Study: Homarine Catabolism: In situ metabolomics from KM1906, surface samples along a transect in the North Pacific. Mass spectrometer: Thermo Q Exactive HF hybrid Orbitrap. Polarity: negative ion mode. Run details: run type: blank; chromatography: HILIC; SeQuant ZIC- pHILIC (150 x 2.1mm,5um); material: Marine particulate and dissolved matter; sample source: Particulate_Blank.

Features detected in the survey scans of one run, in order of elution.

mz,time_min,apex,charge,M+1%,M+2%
133.051,17.14,2.1e5,-,-,-
119.024,17.14,1.1e5,-,-,-
67.029,17.14,8.1e4,-,-,-
156.056,17.14,5.2e4,-,-,-
194.969,17.14,5.0e4,-,-,-
118.040,17.15,3.2e5,-,-,-
130.040,17.15,3.1e5,-,-,-
157.051,17.15,3.1e5,-,-,-
171.067,17.15,2.9e5,-,-,-
159.067,17.15,2.8e5,-,-,-
162.066,17.15,2.4e5,-,-,-
95.024,17.15,2.3e5,-,-,-
90.009,17.15,2.0e5,-,-,-
121.040,17.15,1.9e5,-,-,-
175.062,17.15,1.9e5,-,-,-
124.051,17.15,1.8e5,-,-,-
144.056,17.15,1.6e5,-,-,-
93.008,17.15,1.5e5,-,-,-
173.046,17.15,1.4e5,-,-,-
202.073,17.15,1.2e5,-,-,-
161.046,17.15,1.1e5,-,-,-
160.051,17.15,1.0e5,-,-,-
152.046,17.15,9.8e4,-,-,-
216.089,17.15,9.7e4,-,-,-
133.040,17.15,9.7e4,-,-,-
166.061,17.15,9.1e4,-,-,-
89.013,17.15,8.7e4,-,-,-
164.082,17.15,7.1e4,-,-,-
184.062,17.15,7.1e4,-,-,-
263.912,17.15,6.9e4,-,-,-
174.066,17.15,5.7e4,-,-,-
138.030,17.15,5.1e4,-,-,-
103.039,17.20,5.4e4,-,-,-
114.935,17.20,4.6e4,-,-,-
61.036,17.24,7.1e4,-,-,-
115.003,17.24,5.8e4,-,-,-
206.163,17.24,5.7e4,-,-,-
261.913,17.24,5.1e4,-,-,-
230.967,17.24,4.5e4,-,-,-
135.035,17.24,4.0e4,-,-,-
